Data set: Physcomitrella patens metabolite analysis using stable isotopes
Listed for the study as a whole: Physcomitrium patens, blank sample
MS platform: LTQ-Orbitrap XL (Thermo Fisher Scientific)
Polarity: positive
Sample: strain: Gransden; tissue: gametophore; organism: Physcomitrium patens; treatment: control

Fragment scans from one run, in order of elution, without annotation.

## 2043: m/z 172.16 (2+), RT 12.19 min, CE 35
m/z (Th)	Relative
142.63	0.13
163.72	1.00
227.29	0.03
255.14	0.11
272.33	0.13

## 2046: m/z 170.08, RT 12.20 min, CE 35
m/z (Th)	Relative
84.15	0.02
110.05	0.07
152.07	1.00

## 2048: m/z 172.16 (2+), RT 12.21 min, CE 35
m/z (Th)	Relative
55.11	0.02
89.07	0.03
142.60	0.14
143.26	0.03
153.12	0.12
163.78	1.00
164.77	0.03
227.21	0.02
255.16	0.11
272.24	0.14
273.35	0.02

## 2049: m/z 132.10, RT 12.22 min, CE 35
m/z (Th)	Relative
86.07	1.00

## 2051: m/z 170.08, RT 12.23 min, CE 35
m/z (Th)	Relative
110.02	0.04
152.06	1.00

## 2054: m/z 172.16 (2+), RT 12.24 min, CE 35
m/z (Th)	Relative
55.09	0.03
72.16	0.02
89.12	0.03
142.75	0.16
153.13	0.15
154.08	0.02
163.75	1.00
164.72	0.02
227.29	0.02
255.11	0.11
272.28	0.13

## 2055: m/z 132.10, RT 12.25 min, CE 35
m/z (Th)	Relative
86.07	1.00

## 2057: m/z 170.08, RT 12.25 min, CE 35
m/z (Th)	Relative
110.07	0.03
152.11	1.00

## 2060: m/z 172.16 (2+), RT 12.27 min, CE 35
m/z (Th)	Relative
55.10	0.03
72.03	0.03
89.10	0.03
142.72	0.15
153.13	0.15
163.77	1.00
164.72	0.02
255.17	0.12
256.14	0.02
272.20	0.14
273.27	0.03

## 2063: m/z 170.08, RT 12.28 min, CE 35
m/z (Th)	Relative
110.03	0.03
152.08	1.00

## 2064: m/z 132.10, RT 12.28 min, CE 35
m/z (Th)	Relative
86.06	1.00

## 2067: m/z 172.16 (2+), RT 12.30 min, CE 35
m/z (Th)	Relative
55.00	0.02
142.64	0.12
163.69	1.00
227.32	0.02
255.14	0.11
272.25	0.13

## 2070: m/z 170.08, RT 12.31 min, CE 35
m/z (Th)	Relative
84.02	0.02
109.97	0.06
152.09	1.00

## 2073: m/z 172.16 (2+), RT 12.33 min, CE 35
m/z (Th)	Relative
55.05	0.02
72.11	0.02
142.70	0.15
163.66	1.00
227.23	0.02
255.21	0.12
272.25	0.13

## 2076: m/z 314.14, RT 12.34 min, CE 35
m/z (Th)	Relative
99.11	0.05
116.95	0.23
134.99	1.00
250.14	0.03
278.24	0.11
278.89	0.97
295.50	0.04
296.66	0.67

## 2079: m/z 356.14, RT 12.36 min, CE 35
m/z (Th)	Relative
177.06	0.15
194.09	1.00
338.07	0.06

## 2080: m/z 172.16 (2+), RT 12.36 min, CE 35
m/z (Th)	Relative
55.13	0.02
142.69	0.12
163.71	1.00
255.13	0.11
272.27	0.12

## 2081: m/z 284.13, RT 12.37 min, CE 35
m/z (Th)	Relative
86.99	0.21
104.99	1.00
152.17	0.02
265.48	0.06
266.59	0.57

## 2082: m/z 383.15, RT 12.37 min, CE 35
m/z (Th)	Relative
157.20	0.02
203.14	1.00
221.05	0.08
365.15	0.04

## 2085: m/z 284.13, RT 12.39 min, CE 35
m/z (Th)	Relative
87.08	0.21
105.01	1.00
266.58	0.59

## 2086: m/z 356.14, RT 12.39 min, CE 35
m/z (Th)	Relative
177.04	0.17
194.08	1.00
338.12	0.06

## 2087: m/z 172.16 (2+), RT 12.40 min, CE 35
m/z (Th)	Relative
55.02	0.02
72.04	0.02
142.63	0.13
163.72	1.00
227.20	0.02
255.15	0.11
272.22	0.13

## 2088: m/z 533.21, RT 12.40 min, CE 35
m/z (Th)	Relative
265.12	0.03
266.14	0.16
266.79	0.43
325.14	0.06
351.80	0.04
352.66	0.15
369.68	0.09
370.67	0.96
428.65	1.00
515.29	0.03

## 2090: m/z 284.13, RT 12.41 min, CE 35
m/z (Th)	Relative
87.02	0.22
104.99	1.00
265.40	0.04
266.58	0.49

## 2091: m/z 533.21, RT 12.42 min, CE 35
m/z (Th)	Relative
265.60	0.07
266.63	0.63
324.88	0.10
352.54	0.18
370.00	0.19
370.78	0.94
427.36	0.06
428.61	1.00

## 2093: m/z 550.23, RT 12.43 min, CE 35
m/z (Th)	Relative
235.30	0.02
266.57	0.06
284.05	1.00
300.13	0.04
321.14	0.03
328.23	0.03
364.40	0.04
371.03	0.04
402.15	0.03
416.59	0.03
417.38	0.04
420.90	0.08
427.77	0.04
460.93	0.02
506.22	0.03
532.09	0.35
532.88	0.92

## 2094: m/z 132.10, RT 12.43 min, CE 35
m/z (Th)	Relative
86.05	1.00

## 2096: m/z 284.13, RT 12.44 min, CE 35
m/z (Th)	Relative
87.06	0.21
105.03	1.00
265.48	0.07
266.67	0.47

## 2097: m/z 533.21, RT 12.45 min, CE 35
m/z (Th)	Relative
265.16	0.05
265.97	0.10
266.79	0.64
324.53	0.02
325.16	0.07
351.57	0.02
352.56	0.17
368.91	0.02
369.98	0.13
370.70	1.00
427.26	0.03
428.08	0.27
428.76	0.89
514.53	0.03
515.26	0.05

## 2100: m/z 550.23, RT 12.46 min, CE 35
m/z (Th)	Relative
234.97	0.05
266.74	0.09
283.89	1.00
328.32	0.03
364.63	0.04
365.24	0.03
388.14	0.04
399.30	0.04
417.12	0.04
418.23	0.04
418.87	0.06
421.19	0.17
427.55	0.03
446.01	0.03
506.44	0.10
531.37	0.13
532.17	0.64
532.87	0.67

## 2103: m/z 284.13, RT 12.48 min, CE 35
m/z (Th)	Relative
87.13	0.21
104.99	1.00
266.57	0.61

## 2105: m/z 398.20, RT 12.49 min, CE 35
m/z (Th)	Relative
132.04	1.00
380.15	0.02

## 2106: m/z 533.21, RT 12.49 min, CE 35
m/z (Th)	Relative
266.67	0.69
317.38	0.08
328.97	0.07
352.23	0.28
353.25	0.13
369.25	0.06
370.22	0.31
370.90	0.96
417.67	0.08
418.29	0.16
427.84	0.16
428.80	1.00
489.14	0.09
497.11	0.16
498.14	0.06
514.59	0.13
515.20	0.38
516.33	0.07

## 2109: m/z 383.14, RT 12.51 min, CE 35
m/z (Th)	Relative
157.10	0.04
203.07	1.00
221.03	0.11
263.12	0.02
365.14	0.05

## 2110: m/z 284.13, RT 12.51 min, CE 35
m/z (Th)	Relative
87.04	0.24
105.01	1.00
152.06	0.03
211.91	0.03
265.42	0.07
266.02	0.06
266.67	0.63

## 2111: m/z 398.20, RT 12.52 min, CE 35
m/z (Th)	Relative
132.17	1.00
380.18	0.03

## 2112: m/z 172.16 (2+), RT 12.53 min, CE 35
m/z (Th)	Relative
55.12	0.02
72.10	0.02
142.65	0.15
163.66	1.00
227.31	0.02
255.13	0.11
272.27	0.14

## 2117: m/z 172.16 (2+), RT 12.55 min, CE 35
m/z (Th)	Relative
55.00	0.02
142.67	0.14
163.68	1.00
255.16	0.11
272.29	0.13

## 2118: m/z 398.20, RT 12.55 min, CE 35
m/z (Th)	Relative
132.04	1.00
236.11	0.02
380.11	0.03

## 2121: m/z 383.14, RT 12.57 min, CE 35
m/z (Th)	Relative
157.12	0.03
203.15	1.00
221.04	0.10
365.21	0.04

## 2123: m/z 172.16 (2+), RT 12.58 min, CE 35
m/z (Th)	Relative
55.08	0.02
72.15	0.02
142.67	0.13
163.67	1.00
227.33	0.03
255.21	0.10
272.26	0.13

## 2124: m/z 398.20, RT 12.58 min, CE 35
m/z (Th)	Relative
132.15	1.00
236.23	0.03
380.18	0.04

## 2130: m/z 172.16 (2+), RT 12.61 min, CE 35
m/z (Th)	Relative
55.10	0.02
72.04	0.03
142.67	0.14
163.67	1.00
227.32	0.02
255.14	0.10
272.23	0.13

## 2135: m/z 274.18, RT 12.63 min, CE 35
m/z (Th)	Relative
100.07	0.99
130.01	0.18
147.02	1.00
256.27	0.03
257.23	0.20

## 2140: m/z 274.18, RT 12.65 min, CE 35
m/z (Th)	Relative
100.09	1.00
130.02	0.17
147.06	0.96
256.34	0.03
257.13	0.19

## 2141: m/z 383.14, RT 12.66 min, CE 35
m/z (Th)	Relative
157.15	0.04
203.07	1.00
221.07	0.11
263.13	0.02
365.13	0.05

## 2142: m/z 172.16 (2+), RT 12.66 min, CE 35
m/z (Th)	Relative
55.03	0.02
142.65	0.13
163.67	1.00
255.25	0.10
272.17	0.14
326.40	0.02

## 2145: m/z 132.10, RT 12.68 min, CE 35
m/z (Th)	Relative
86.07	1.00

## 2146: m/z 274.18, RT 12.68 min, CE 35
m/z (Th)	Relative
100.04	1.00
130.05	0.16
147.03	0.93
256.16	0.02
257.12	0.17

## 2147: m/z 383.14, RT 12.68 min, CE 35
m/z (Th)	Relative
157.14	0.03
203.13	1.00
221.10	0.09
365.09	0.04

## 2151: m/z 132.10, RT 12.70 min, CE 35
m/z (Th)	Relative
86.09	1.00

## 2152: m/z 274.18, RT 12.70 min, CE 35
m/z (Th)	Relative
100.11	0.98
114.13	0.02
130.05	0.16
147.05	1.00
256.01	0.03
257.12	0.20

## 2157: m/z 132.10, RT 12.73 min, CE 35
m/z (Th)	Relative
86.09	1.00

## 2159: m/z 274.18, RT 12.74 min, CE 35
m/z (Th)	Relative
100.07	1.00
114.12	0.06
130.14	0.17
147.05	1.00
196.21	0.03
199.11	0.03
228.12	0.02
256.11	0.06
257.24	0.19

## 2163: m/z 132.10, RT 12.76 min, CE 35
m/z (Th)	Relative
86.06	1.00

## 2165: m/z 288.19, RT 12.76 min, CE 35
m/z (Th)	Relative
114.12	1.00
271.17	0.04

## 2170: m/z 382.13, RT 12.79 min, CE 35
m/z (Th)	Relative
116.09	0.05
118.07	0.02
134.08	1.00
158.05	0.02
176.12	0.22
224.10	0.05
235.10	0.03
278.12	0.03
288.01	0.02
296.14	0.14
306.14	0.10
320.17	0.05
324.19	0.10
328.17	0.13
336.16	0.03
338.19	0.03
346.13	0.51
364.11	0.86

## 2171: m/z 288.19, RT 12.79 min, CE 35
m/z (Th)	Relative
114.07	1.00
271.30	0.04

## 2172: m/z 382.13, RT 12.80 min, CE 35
m/z (Th)	Relative
134.09	0.18
135.15	0.02
157.14	0.04
176.09	0.04
203.09	1.00
221.11	0.12
263.25	0.02
296.08	0.03
346.11	0.07
347.16	0.06
364.11	0.14
365.14	0.13

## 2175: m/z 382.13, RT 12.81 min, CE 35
m/z (Th)	Relative
116.11	0.06
134.03	1.00
158.20	0.02
176.10	0.24
224.14	0.06
262.23	0.02
270.07	0.02
278.29	0.03
288.14	0.03
296.15	0.17
306.11	0.10
320.03	0.03
324.20	0.08
328.15	0.10
336.14	0.05
338.23	0.03
346.14	0.60
364.14	0.88

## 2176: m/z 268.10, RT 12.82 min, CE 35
m/z (Th)	Relative
136.03	1.00

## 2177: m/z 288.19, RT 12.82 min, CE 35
m/z (Th)	Relative
114.10	1.00
271.28	0.04

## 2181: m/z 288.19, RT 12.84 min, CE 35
m/z (Th)	Relative
114.07	1.00
271.22	0.04

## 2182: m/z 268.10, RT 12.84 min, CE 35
m/z (Th)	Relative
136.07	1.00

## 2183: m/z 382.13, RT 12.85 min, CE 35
m/z (Th)	Relative
116.07	0.04
118.09	0.02
134.06	1.00
158.16	0.03
176.09	0.23
220.16	0.03
224.08	0.06
235.04	0.07
262.16	0.03
296.12	0.16
306.18	0.08
320.09	0.05
324.08	0.08
328.16	0.13
336.06	0.03
338.31	0.03
346.09	0.52
364.13	0.90

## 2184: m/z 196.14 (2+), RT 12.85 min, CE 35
m/z (Th)	Relative
164.19	1.00
166.62	0.21
332.22	0.04

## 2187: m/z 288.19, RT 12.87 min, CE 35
m/z (Th)	Relative
114.10	1.00
271.26	0.03

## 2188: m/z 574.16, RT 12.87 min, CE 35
m/z (Th)	Relative
263.06	0.02
328.95	0.03
397.19	0.03
412.10	0.03
476.05	1.00
494.42	0.03
499.36	0.03
512.56	0.02
530.44	0.02
538.04	0.02
541.86	0.03
555.26	0.06
556.24	0.09

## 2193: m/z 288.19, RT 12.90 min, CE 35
m/z (Th)	Relative
114.09	1.00
271.23	0.02

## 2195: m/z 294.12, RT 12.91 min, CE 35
m/z (Th)	Relative
276.03	1.00

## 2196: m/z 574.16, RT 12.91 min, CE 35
m/z (Th)	Relative
263.08	0.04
299.29	0.03
331.18	0.04
348.18	0.04
388.93	0.03
397.23	0.05
412.28	0.03
442.97	0.04
445.26	0.05
458.18	0.08
459.10	0.05
466.33	0.03
476.04	1.00
530.18	0.05
538.17	0.03
555.69	0.12
556.32	0.19
557.19	0.04

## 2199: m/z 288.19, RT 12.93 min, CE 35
m/z (Th)	Relative
114.07	1.00

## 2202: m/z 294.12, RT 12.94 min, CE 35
m/z (Th)	Relative
276.09	1.00

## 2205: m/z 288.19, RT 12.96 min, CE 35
m/z (Th)	Relative
114.13	1.00
